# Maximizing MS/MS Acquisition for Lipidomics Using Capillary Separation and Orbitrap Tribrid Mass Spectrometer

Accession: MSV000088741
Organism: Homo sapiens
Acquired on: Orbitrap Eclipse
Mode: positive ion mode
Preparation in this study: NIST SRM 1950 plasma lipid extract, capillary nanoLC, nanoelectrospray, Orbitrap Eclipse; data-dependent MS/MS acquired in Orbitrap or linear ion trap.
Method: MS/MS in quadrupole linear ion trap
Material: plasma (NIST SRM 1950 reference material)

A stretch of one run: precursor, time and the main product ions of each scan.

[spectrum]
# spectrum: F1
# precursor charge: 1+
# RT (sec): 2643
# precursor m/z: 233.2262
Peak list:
56.977 = 96
58.999 = 32
68.995 = 48
80.913 = 32
82.927 = 25
92.982 = 28
95.062 = 30
107.020 = 58
109.149 = 38
121.094 = 37
131.041 = 37
163.105 = 38
177.085 = 100
215.160 = 67

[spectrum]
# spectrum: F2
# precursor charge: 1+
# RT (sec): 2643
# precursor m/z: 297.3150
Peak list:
57.028 = 17
69.082 = 16
71.063 = 11
72.885 = 15
83.088 = 11
91.069 = 37
93.026 = 11
111.030 = 10
225.075 = 35
226.008 = 12
226.992 = 100
229.062 = 10
281.012 = 14
282.998 = 16

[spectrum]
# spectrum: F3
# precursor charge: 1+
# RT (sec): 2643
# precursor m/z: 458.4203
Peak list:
74.007 = 23
94.993 = 10
103.093 = 13
121.070 = 12
127.064 = 100
153.033 = 21
181.118 = 65
184.940 = 20
203.072 = 68
241.130 = 16
315.209 = 21
317.171 = 15
357.426 = 11
402.779 = 11

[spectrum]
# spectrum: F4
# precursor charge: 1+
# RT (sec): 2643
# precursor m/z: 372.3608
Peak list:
56.971 = 17
71.040 = 24
73.034 = 35
91.118 = 34
101.012 = 41
111.004 = 71
112.021 = 28
129.016 = 100
130.083 = 32
147.054 = 38
148.050 = 21
284.945 = 20
286.019 = 45
358.750 = 37

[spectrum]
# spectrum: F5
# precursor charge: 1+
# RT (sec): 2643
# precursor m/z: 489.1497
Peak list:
74.023 = 16
104.909 = 100
119.133 = 18
120.123 = 23
121.089 = 16
123.072 = 54
358.889 = 18
377.121 = 16
400.855 = 30
404.495 = 15
411.150 = 60
418.925 = 69
419.288 = 27
471.177 = 15

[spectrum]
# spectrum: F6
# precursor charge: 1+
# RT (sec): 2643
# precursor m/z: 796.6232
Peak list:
86.083 = 4
123.030 = 5
184.030 = 100
185.052 = 17
523.455 = 9
524.429 = 27

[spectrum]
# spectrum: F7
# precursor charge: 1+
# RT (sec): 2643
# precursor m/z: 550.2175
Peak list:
221.005 = 5
222.098 = 5
223.118 = 6
225.092 = 4
226.941 = 5
239.110 = 9
239.986 = 8
241.118 = 7
357.031 = 16
384.754 = 100
425.847 = 6
426.925 = 64
468.932 = 46
510.876 = 11

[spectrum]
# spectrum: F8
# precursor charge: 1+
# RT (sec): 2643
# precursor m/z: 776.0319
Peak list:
385.769 = 47
426.786 = 31
427.805 = 43
468.858 = 31
469.883 = 56
484.815 = 46
511.942 = 100
515.764 = 54
527.883 = 25
543.947 = 55
579.963 = 58
593.033 = 27
607.039 = 56
716.980 = 67

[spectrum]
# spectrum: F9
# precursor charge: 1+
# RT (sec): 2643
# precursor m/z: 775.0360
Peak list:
314.206 = 23
315.391 = 92
355.816 = 21
383.778 = 42
425.932 = 51
440.796 = 19
467.876 = 58
482.844 = 37
509.984 = 100
513.818 = 49
542.016 = 61
577.917 = 55
605.021 = 41
715.083 = 56

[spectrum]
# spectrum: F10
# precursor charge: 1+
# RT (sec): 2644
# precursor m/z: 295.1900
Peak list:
56.994 = 8
73.033 = 21
91.016 = 19
225.057 = 100
227.007 = 17

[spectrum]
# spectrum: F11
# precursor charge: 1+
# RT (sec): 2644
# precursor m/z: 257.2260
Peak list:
56.943 = 100
69.055 = 36
81.003 = 52
95.053 = 73
104.980 = 35
109.141 = 64
121.152 = 35
133.067 = 48
147.018 = 76
149.095 = 39
161.144 = 76
175.078 = 54
183.065 = 41
201.207 = 76

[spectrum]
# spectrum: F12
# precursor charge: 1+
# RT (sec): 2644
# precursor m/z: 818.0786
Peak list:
183.990 = 49
184.969 = 40
185.887 = 45
355.219 = 25
356.898 = 26
359.012 = 26
399.722 = 25
426.752 = 33
468.728 = 56
498.154 = 28
510.751 = 80
525.945 = 61
537.923 = 41
553.081 = 100

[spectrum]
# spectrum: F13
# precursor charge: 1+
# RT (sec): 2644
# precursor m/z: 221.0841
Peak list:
56.996 = 7
73.049 = 24
75.018 = 11
91.022 = 21
121.147 = 5
122.954 = 4
148.953 = 100
163.035 = 4
176.965 = 9
180.925 = 4
209.036 = 8

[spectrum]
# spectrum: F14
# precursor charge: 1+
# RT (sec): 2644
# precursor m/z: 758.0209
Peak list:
184.068 = 100
221.097 = 12
298.947 = 26
354.932 = 11
356.987 = 14
359.062 = 20
385.107 = 11
400.704 = 19
426.842 = 20
442.690 = 9
468.839 = 16
510.947 = 19
525.879 = 30
552.921 = 43

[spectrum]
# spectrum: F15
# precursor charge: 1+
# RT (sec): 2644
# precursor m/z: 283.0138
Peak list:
54.926 = 10
142.137 = 100

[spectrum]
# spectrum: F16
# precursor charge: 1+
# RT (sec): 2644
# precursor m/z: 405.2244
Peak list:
57.050 = 7
71.041 = 12
149.016 = 11
224.053 = 11
225.204 = 7
226.068 = 11
227.029 = 13
227.857 = 7
240.149 = 7
241.957 = 7
298.210 = 10
301.073 = 7
363.071 = 14
405.220 = 100

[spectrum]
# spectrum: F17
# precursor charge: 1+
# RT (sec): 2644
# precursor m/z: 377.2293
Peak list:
57.085 = 6
73.102 = 6
105.073 = 10
129.125 = 8
135.022 = 5
179.041 = 7
204.995 = 4
273.338 = 7
276.091 = 8
322.347 = 5
335.173 = 11
335.766 = 17
336.222 = 100
342.023 = 4

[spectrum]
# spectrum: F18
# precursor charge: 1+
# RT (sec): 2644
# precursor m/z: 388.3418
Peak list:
57.037 = 16
71.036 = 19
72.962 = 7
91.110 = 8
101.003 = 24
111.068 = 84
128.981 = 100
147.045 = 74
225.985 = 12
227.122 = 7
227.983 = 5
241.059 = 6
259.112 = 6
355.070 = 14

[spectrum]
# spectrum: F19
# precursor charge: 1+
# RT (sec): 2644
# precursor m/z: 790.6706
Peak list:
85.973 = 11
142.103 = 26
184.025 = 100
185.032 = 20
186.164 = 12
607.598 = 6
731.610 = 7

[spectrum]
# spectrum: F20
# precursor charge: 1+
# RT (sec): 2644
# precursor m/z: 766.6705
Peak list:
86.107 = 8
142.118 = 25
184.015 = 100
625.370 = 6

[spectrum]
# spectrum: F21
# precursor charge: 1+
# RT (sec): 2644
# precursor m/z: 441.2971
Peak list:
99.021 = 100
159.022 = 6
352.140 = 34
381.272 = 7

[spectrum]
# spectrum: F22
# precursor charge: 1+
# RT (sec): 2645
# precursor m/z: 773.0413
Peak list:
149.083 = 42
167.068 = 47
221.062 = 100
225.078 = 99
239.022 = 77
240.032 = 66
295.109 = 44
299.230 = 75
370.120 = 37
423.936 = 50
465.823 = 68
480.684 = 46
507.839 = 59
511.806 = 47

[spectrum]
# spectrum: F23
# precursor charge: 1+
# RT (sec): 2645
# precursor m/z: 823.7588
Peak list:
83.047 = 12
109.115 = 10
123.077 = 13
184.021 = 52
523.595 = 13
524.521 = 55
549.528 = 28
550.471 = 100
551.486 = 12
552.559 = 37
577.549 = 11
578.463 = 21
640.596 = 22
764.690 = 14

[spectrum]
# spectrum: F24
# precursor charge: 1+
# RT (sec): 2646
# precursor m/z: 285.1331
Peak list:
54.949 = 28
56.906 = 58
62.995 = 23
71.100 = 24
81.116 = 24
88.010 = 32
95.098 = 29
99.084 = 55
109.108 = 26
123.107 = 23
142.126 = 25
143.988 = 33
160.981 = 29
269.022 = 100

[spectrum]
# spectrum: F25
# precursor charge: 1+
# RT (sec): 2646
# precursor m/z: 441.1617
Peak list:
58.909 = 31
59.992 = 36
88.018 = 23
99.034 = 100
100.029 = 43
102.114 = 41
158.942 = 24
353.188 = 38
357.919 = 33
370.874 = 21
371.950 = 27
382.152 = 24
385.942 = 21
399.755 = 63

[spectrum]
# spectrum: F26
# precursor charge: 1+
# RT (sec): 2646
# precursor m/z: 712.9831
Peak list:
356.757 = 43
382.127 = 33
423.771 = 86
438.738 = 23
465.801 = 45
508.069 = 100
511.752 = 31
535.020 = 29
539.989 = 24
547.874 = 23
560.945 = 47
575.942 = 44
588.749 = 34
669.885 = 26

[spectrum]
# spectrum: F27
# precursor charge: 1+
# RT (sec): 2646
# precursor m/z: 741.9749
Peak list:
184.058 = 31
383.027 = 26
425.773 = 34
452.939 = 28
468.665 = 19
481.817 = 20
508.866 = 19
509.883 = 73
523.654 = 20
536.820 = 100
576.961 = 18
618.687 = 37
619.024 = 65
682.250 = 28

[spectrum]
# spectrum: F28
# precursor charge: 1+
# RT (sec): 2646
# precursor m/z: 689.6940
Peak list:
80.978 = 11
102.135 = 14
147.183 = 11
149.078 = 12
161.122 = 17
184.085 = 100
214.994 = 15
243.292 = 11
369.345 = 70
369.814 = 10
370.396 = 20
383.438 = 15
510.892 = 18
553.071 = 13

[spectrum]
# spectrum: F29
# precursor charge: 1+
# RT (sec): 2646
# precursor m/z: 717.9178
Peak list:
184.114 = 66
356.755 = 37
386.701 = 83
400.749 = 33
426.975 = 37
428.820 = 80
470.784 = 66
512.846 = 100
516.889 = 45
523.910 = 62
544.952 = 35
580.957 = 49
593.933 = 29
607.927 = 41

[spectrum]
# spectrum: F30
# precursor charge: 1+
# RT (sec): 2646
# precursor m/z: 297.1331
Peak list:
54.970 = 18
56.927 = 17
69.041 = 13
71.026 = 10
72.967 = 16
81.065 = 13
91.038 = 21
93.009 = 10
97.108 = 10
225.015 = 30
227.021 = 100
228.962 = 16
281.093 = 14
283.085 = 15

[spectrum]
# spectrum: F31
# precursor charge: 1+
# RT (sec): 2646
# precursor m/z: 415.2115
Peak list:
71.026 = 6
72.908 = 7
90.927 = 8
102.141 = 5
111.026 = 6
119.072 = 100
120.061 = 63
129.042 = 6
202.126 = 4
216.204 = 5
345.925 = 17

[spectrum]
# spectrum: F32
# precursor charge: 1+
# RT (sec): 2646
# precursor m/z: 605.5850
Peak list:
67.085 = 44
69.084 = 60
71.046 = 42
80.997 = 77
85.120 = 43
97.007 = 68
109.049 = 55
111.076 = 43
121.090 = 52
135.075 = 45
265.271 = 73
299.279 = 78
346.283 = 100
570.598 = 63

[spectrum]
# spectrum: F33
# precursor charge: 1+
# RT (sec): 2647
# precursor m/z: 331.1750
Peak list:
54.904 = 11
56.994 = 9
71.029 = 6
73.039 = 10
81.047 = 7
84.995 = 4
98.994 = 100
107.143 = 5
108.029 = 6
117.096 = 12
271.169 = 5
312.934 = 5
313.320 = 7

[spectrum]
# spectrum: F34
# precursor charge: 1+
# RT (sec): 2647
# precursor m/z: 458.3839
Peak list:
71.022 = 7
74.060 = 15
86.075 = 8
109.079 = 18
127.143 = 100
153.069 = 26
180.890 = 35
184.997 = 12
199.176 = 27
203.130 = 62
293.081 = 18
308.279 = 60
385.803 = 11
441.118 = 17

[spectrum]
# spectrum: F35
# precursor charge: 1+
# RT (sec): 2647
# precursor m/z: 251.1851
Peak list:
56.952 = 57
58.985 = 100
101.084 = 25
148.983 = 29
150.074 = 26
192.084 = 13
193.109 = 12
196.069 = 50
207.985 = 14
216.145 = 14
224.102 = 21
227.966 = 13
234.089 = 45
235.055 = 81

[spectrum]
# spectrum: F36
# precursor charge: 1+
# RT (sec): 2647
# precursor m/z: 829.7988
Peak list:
95.090 = 5
184.038 = 10
523.602 = 39
570.616 = 100

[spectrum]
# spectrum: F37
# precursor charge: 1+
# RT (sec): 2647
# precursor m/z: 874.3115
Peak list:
81.108 = 6
83.043 = 8
95.001 = 13
123.057 = 8
135.089 = 6
184.135 = 12
265.225 = 11
313.391 = 6
314.340 = 100
575.570 = 70
577.591 = 64
578.096 = 6
601.531 = 56
603.571 = 11

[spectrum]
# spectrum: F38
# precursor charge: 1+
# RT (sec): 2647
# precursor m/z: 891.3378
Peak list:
81.055 = 4
95.108 = 7
109.097 = 5
121.055 = 5
265.255 = 7
578.599 = 11
590.477 = 7
591.593 = 45
592.649 = 100
603.564 = 14
604.628 = 45
618.490 = 8

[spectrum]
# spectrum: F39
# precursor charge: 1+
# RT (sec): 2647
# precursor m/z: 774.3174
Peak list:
384.672 = 46
399.768 = 16
400.767 = 19
426.854 = 41
441.851 = 22
468.879 = 67
483.767 = 20
510.932 = 100
514.804 = 45
542.909 = 55
578.892 = 41
591.956 = 18
606.027 = 28
715.981 = 44

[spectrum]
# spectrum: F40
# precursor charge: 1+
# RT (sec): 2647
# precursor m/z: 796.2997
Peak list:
85.999 = 5
102.129 = 19
184.073 = 100
185.052 = 4
523.474 = 14

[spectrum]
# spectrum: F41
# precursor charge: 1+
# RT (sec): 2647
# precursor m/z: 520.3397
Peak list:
74.041 = 5
86.113 = 6
88.094 = 8
88.945 = 4
102.104 = 55
104.130 = 65
159.048 = 7
184.062 = 100
257.968 = 4
264.314 = 8
299.966 = 11
502.367 = 17

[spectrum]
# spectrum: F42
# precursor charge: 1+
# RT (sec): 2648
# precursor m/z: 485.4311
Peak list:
58.959 = 100
102.090 = 92
175.148 = 15
202.215 = 31
250.883 = 18
284.248 = 26
357.658 = 40
358.770 = 21
373.880 = 75
385.678 = 20
401.297 = 21
401.928 = 26
425.361 = 17
467.251 = 17

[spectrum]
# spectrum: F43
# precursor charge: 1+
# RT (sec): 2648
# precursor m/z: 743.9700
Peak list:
356.917 = 13
384.743 = 33
412.895 = 44
427.763 = 13
454.702 = 34
469.784 = 30
496.903 = 31
511.888 = 50
525.926 = 27
538.878 = 69
578.532 = 14
578.861 = 17
620.873 = 100
743.962 = 82

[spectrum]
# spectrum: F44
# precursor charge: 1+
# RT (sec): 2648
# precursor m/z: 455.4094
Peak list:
57.012 = 14
101.023 = 20
111.141 = 11
125.114 = 12
149.175 = 21
202.217 = 16
203.101 = 11
213.254 = 18
231.243 = 100
351.252 = 12
356.059 = 16
357.726 = 30
371.782 = 18
437.403 = 23

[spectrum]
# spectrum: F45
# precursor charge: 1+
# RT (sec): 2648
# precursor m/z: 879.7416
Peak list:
81.092 = 12
95.008 = 16
183.980 = 42
265.157 = 14
577.567 = 33
578.571 = 59
579.595 = 93
580.592 = 100
599.445 = 12
604.615 = 26
605.582 = 60
606.286 = 17
606.599 = 39
623.401 = 12

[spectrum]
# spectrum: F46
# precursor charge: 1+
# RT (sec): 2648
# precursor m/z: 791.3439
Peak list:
85.999 = 13
102.117 = 11
121.062 = 7
142.146 = 15
151.079 = 6
184.105 = 100
184.832 = 9
185.169 = 17
316.248 = 19
593.832 = 8
652.509 = 16
719.156 = 8
775.494 = 15
776.552 = 8

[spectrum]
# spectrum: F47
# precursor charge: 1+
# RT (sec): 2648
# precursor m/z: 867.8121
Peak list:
95.125 = 22
96.119 = 17
96.964 = 20
565.539 = 39
566.523 = 100
567.595 = 86
568.660 = 64
578.538 = 59
579.595 = 74
580.618 = 55
592.582 = 55
593.674 = 97
594.619 = 72
782.647 = 43

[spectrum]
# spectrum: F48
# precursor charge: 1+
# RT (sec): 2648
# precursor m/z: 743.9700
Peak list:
184.023 = 62
412.804 = 25
413.902 = 30
428.803 = 51
454.756 = 34
455.800 = 75
470.851 = 31
497.950 = 72
511.756 = 32
512.770 = 93
539.954 = 100
579.891 = 27
620.858 = 37
621.868 = 89

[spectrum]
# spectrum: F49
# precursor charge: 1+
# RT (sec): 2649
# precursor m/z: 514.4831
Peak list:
88.098 = 100
100.023 = 4
356.961 = 9
384.430 = 4
384.900 = 18
427.098 = 5

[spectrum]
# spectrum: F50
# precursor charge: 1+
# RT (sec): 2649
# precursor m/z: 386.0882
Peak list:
72.989 = 12
73.996 = 11
90.947 = 15
148.976 = 16
221.075 = 13
222.036 = 27
225.010 = 47
226.003 = 48
226.922 = 9
239.188 = 11
240.009 = 24
296.094 = 12
300.057 = 18
357.718 = 100

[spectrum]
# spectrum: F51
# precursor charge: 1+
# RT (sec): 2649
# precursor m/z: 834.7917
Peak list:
86.055 = 5
184.095 = 100
537.542 = 16
561.458 = 9
575.502 = 5
651.542 = 14
775.590 = 7
834.792 = 25

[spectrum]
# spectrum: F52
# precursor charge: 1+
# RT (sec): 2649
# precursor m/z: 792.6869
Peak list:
71.017 = 5
86.077 = 5
142.039 = 30
184.140 = 100
314.344 = 11
495.290 = 6
519.517 = 4
521.617 = 8
547.470 = 6
575.642 = 5
651.532 = 5
733.624 = 9
775.205 = 9

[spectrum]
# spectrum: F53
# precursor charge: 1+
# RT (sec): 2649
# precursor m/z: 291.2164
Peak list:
58.946 = 14
81.057 = 15
85.029 = 30
95.029 = 15
104.973 = 30
109.124 = 18
121.011 = 100
134.929 = 14
149.021 = 16
179.007 = 13
197.006 = 36
212.801 = 14
243.242 = 13
273.091 = 29

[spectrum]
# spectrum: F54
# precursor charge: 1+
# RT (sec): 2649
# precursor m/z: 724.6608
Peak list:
74.021 = 100
102.108 = 12
123.023 = 5
215.933 = 7
361.204 = 12
364.300 = 4
575.217 = 6
600.441 = 5

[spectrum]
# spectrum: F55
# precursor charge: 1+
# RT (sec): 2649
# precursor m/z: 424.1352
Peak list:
57.023 = 4
89.030 = 9
99.052 = 100
100.936 = 9
115.143 = 6
133.078 = 12
335.010 = 5
351.951 = 4
353.774 = 49
365.123 = 7
382.083 = 6

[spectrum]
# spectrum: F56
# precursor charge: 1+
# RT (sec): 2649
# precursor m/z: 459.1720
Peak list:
73.018 = 30
149.001 = 67
150.080 = 50
158.994 = 96
167.014 = 68
220.990 = 41
222.045 = 56
225.031 = 100
226.020 = 79
239.044 = 46
240.012 = 47
299.075 = 74
299.872 = 66
383.354 = 76

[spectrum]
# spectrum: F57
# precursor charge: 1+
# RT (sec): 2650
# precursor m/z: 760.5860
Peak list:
184.066 = 100
185.065 = 23
186.070 = 10

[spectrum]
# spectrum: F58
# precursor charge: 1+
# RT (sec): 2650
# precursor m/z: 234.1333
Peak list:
42.904 = 12
54.960 = 7
57.013 = 20
83.033 = 19
89.047 = 10
101.069 = 12
111.049 = 70
147.069 = 22
155.083 = 67
173.019 = 100
178.124 = 7
199.159 = 16
205.931 = 9
217.069 = 76

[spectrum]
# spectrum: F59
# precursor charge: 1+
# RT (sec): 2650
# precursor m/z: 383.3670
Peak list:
56.946 = 20
81.039 = 16
95.074 = 30
107.112 = 12
109.014 = 21
147.072 = 21
149.004 = 17
161.066 = 25
197.054 = 20
213.087 = 14
229.174 = 13
301.260 = 15
327.163 = 75
355.778 = 100

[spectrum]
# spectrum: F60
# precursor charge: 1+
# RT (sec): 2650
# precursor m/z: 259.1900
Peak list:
56.942 = 36
68.975 = 28
81.012 = 25
95.124 = 42
107.116 = 39
111.094 = 34
119.019 = 48
121.049 = 44
123.059 = 50
133.100 = 86
147.151 = 100
161.004 = 56
174.934 = 29
217.039 = 27

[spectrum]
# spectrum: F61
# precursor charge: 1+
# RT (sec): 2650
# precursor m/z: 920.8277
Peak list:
73.991 = 100
88.064 = 22
91.073 = 7
100.059 = 17
111.103 = 6
313.378 = 8
590.372 = 9
591.498 = 10
623.435 = 11
628.470 = 7
652.489 = 15
757.909 = 8
794.630 = 7
875.624 = 6

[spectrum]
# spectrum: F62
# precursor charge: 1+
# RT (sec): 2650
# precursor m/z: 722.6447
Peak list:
88.994 = 43
146.911 = 31
184.202 = 65
354.111 = 69
357.123 = 29
551.364 = 69
559.424 = 60
576.416 = 63
598.363 = 44
598.787 = 85
623.514 = 100
662.487 = 37
669.488 = 34
676.677 = 39

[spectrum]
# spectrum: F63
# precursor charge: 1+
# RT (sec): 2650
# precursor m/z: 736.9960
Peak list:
356.746 = 32
384.982 = 28
426.731 = 29
468.849 = 23
469.321 = 23
510.574 = 22
511.005 = 33
526.166 = 34
539.862 = 27
552.970 = 100
584.920 = 20
619.909 = 81
658.898 = 88
659.340 = 23

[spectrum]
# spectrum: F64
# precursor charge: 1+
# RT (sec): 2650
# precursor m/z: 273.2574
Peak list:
69.009 = 41
81.038 = 43
95.078 = 64
105.143 = 43
109.102 = 33
119.090 = 58
121.096 = 50
133.137 = 43
135.107 = 39
147.045 = 100
161.103 = 49
163.106 = 39
217.191 = 51
255.154 = 71

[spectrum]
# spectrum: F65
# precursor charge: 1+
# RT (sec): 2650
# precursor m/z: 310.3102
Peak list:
57.059 = 39
58.939 = 64
59.975 = 20
69.004 = 24
81.005 = 14
83.064 = 31
95.025 = 23
96.955 = 27
101.044 = 100
111.134 = 16
114.068 = 14
121.115 = 15
123.157 = 18
265.144 = 17

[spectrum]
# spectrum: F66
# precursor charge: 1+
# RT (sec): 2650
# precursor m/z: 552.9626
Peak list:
357.012 = 7
384.832 = 100
426.826 = 66
468.827 = 41
510.863 = 17
552.958 = 5

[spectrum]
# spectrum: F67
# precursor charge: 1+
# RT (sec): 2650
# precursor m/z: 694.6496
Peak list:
356.907 = 9
369.408 = 9
384.918 = 16
397.449 = 9
398.934 = 10
426.806 = 23
441.793 = 13
468.895 = 31
483.904 = 16
510.942 = 57
525.939 = 44
552.963 = 100
584.978 = 27
634.838 = 14

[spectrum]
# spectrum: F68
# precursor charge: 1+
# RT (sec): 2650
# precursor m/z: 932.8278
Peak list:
102.135 = 100
184.043 = 57
305.846 = 64
306.305 = 73
319.312 = 44
577.574 = 65
579.303 = 45
602.759 = 63
608.719 = 55
631.530 = 77
632.910 = 56
650.747 = 48
702.412 = 49
723.991 = 61

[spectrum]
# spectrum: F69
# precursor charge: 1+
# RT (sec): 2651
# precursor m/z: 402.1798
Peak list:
99.057 = 67
149.021 = 25
166.980 = 30
221.187 = 36
222.096 = 56
225.011 = 100
226.038 = 88
227.990 = 24
239.062 = 52
240.089 = 79
295.135 = 26
296.236 = 88
300.058 = 49
314.119 = 21

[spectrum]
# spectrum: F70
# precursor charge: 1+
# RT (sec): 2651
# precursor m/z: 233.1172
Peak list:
56.964 = 35
58.913 = 11
69.024 = 11
93.074 = 12
95.079 = 14
107.118 = 17
121.083 = 17
135.158 = 14
149.180 = 11
163.174 = 11
177.134 = 18
178.110 = 12
215.034 = 14
233.116 = 100

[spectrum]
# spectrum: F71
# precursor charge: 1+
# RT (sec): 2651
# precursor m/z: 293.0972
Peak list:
56.893 = 15
58.922 = 11
70.931 = 8
81.103 = 8
101.042 = 94
121.029 = 6
123.039 = 100
149.078 = 15
163.001 = 5
177.000 = 6
181.066 = 7
197.054 = 16
233.036 = 5
237.240 = 8

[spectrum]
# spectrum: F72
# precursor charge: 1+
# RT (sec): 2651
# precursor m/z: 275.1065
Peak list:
56.975 = 9
69.080 = 10
70.994 = 13
86.968 = 9
95.130 = 17
105.011 = 100
107.062 = 9
109.099 = 11
123.099 = 18
135.151 = 11
149.046 = 14
197.051 = 36
201.179 = 10
257.253 = 24

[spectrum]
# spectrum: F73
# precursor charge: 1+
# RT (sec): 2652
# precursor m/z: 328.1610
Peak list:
57.055 = 7
73.025 = 12
91.075 = 12
98.924 = 25
102.086 = 5
221.093 = 100
225.049 = 40
226.898 = 4
232.751 = 5
234.021 = 7
239.079 = 100

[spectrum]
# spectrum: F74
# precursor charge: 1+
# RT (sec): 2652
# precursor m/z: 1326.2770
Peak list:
95.128 = 8
135.969 = 17
229.151 = 6
233.176 = 9
247.135 = 8
273.142 = 9
275.181 = 9
304.998 = 14
305.336 = 10
330.329 = 6
369.205 = 100
673.860 = 9
674.567 = 22
1108.804 = 7

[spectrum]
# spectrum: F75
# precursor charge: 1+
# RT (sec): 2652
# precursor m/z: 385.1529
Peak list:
72.992 = 15
91.052 = 24
149.025 = 45
166.989 = 20
221.055 = 17
223.138 = 37
225.029 = 50
226.017 = 38
226.968 = 100
239.066 = 26
241.074 = 41
299.010 = 27
300.986 = 24
358.819 = 48

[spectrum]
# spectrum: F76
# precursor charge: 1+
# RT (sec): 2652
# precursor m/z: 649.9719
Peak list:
353.761 = 21
381.760 = 12
396.700 = 11
423.505 = 22
423.868 = 26
465.804 = 62
480.971 = 34
507.841 = 40
508.353 = 11
522.669 = 17
523.014 = 30
549.959 = 100
550.468 = 12
582.089 = 20

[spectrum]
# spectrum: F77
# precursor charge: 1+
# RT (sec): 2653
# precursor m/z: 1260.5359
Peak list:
135.151 = 18
412.684 = 17
417.773 = 10
440.828 = 9
454.853 = 14
469.796 = 12
496.996 = 16
538.979 = 19
597.752 = 10
619.013 = 9
619.920 = 19
620.896 = 100
653.950 = 11
740.064 = 12

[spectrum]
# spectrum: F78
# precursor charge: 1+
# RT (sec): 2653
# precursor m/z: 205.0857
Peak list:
54.965 = 43
88.024 = 39
115.051 = 67
120.106 = 33
120.921 = 56
122.033 = 48
133.019 = 41
148.993 = 51
150.160 = 100
159.961 = 36
162.919 = 36
164.920 = 45
177.999 = 42
191.153 = 64

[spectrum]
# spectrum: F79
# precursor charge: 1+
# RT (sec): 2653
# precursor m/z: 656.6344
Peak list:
81.086 = 9
109.130 = 5
133.159 = 5
135.042 = 6
147.178 = 11
161.124 = 5
179.045 = 8
259.155 = 5
369.283 = 100
411.275 = 5
514.806 = 7
532.967 = 15
556.938 = 9
614.729 = 6

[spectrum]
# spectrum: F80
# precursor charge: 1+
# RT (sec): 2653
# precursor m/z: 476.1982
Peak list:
88.086 = 47
142.026 = 100
151.011 = 37
169.005 = 36
223.102 = 58
225.955 = 69
226.932 = 44
239.102 = 46
239.998 = 58
241.048 = 48
298.057 = 40
301.905 = 45
302.248 = 36
372.195 = 40

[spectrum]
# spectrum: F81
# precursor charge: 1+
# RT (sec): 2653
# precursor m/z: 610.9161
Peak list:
221.221 = 36
239.086 = 36
285.960 = 33
299.081 = 37
355.010 = 100
355.400 = 30
355.925 = 84
356.275 = 91
356.862 = 28
384.675 = 55
426.804 = 61
468.825 = 36
510.925 = 67
515.055 = 27

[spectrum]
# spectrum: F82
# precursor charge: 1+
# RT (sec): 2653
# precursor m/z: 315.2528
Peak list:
56.933 = 37
71.011 = 28
81.104 = 18
91.007 = 37
92.000 = 30
92.997 = 18
97.076 = 21
121.148 = 51
139.099 = 100
149.058 = 31
185.158 = 32
203.115 = 91
226.047 = 21
315.256 = 34

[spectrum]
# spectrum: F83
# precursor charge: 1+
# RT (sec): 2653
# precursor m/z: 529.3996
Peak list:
103.106 = 9
104.109 = 63
184.064 = 100
511.441 = 19

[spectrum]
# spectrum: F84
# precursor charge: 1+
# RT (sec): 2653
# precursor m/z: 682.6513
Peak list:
82.978 = 21
109.110 = 12
110.866 = 8
135.008 = 9
147.001 = 15
161.168 = 10
175.126 = 13
313.280 = 10
369.345 = 9
383.448 = 100
384.367 = 99
429.108 = 11
509.795 = 8
665.266 = 10

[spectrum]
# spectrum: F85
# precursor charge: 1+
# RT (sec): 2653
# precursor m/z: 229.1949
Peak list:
54.934 = 18
56.977 = 10
81.095 = 7
82.997 = 8
88.038 = 11
93.083 = 5
100.122 = 100
105.026 = 9
107.894 = 10
114.051 = 13
115.121 = 13
151.057 = 10
159.004 = 7
173.073 = 8

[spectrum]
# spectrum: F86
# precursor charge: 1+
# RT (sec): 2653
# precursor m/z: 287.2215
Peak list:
69.093 = 98
80.919 = 74
95.028 = 100
98.962 = 97
109.046 = 78
111.095 = 69
119.099 = 50
121.098 = 53
133.030 = 67
135.078 = 85
147.030 = 72
161.075 = 80
175.100 = 75
269.176 = 67

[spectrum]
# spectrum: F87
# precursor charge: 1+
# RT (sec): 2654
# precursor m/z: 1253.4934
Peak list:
147.032 = 17
356.999 = 12
412.799 = 12
496.788 = 26
511.724 = 32
525.926 = 9
538.781 = 16
619.662 = 13
620.025 = 13
620.512 = 16
620.929 = 100
687.559 = 8
707.754 = 11
821.548 = 9

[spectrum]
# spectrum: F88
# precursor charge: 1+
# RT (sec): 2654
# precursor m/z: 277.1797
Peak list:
56.990 = 72
57.957 = 29
59.997 = 36
160.058 = 29
166.129 = 19
175.114 = 20
203.118 = 48
205.209 = 29
218.049 = 21
219.262 = 21
221.157 = 30
222.248 = 75
236.077 = 100
260.226 = 21

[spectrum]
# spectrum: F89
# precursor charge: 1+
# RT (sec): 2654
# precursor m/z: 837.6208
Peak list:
86.026 = 6
184.060 = 100
184.993 = 15
563.523 = 7
564.365 = 15
654.343 = 5
654.714 = 18
778.670 = 17

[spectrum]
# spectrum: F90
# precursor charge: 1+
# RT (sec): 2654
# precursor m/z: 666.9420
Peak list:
109.104 = 5
135.080 = 9
147.079 = 12
149.092 = 4
161.103 = 11
175.158 = 7
233.184 = 5
243.163 = 6
257.177 = 5
259.298 = 4
369.357 = 100

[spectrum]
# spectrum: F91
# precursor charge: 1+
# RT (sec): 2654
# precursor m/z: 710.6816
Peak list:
68.999 = 31
84.097 = 46
166.031 = 45
284.126 = 40
285.049 = 36
325.758 = 47
379.704 = 31
391.930 = 32
410.113 = 32
544.829 = 36
567.365 = 49
569.511 = 56
639.143 = 100
639.888 = 34
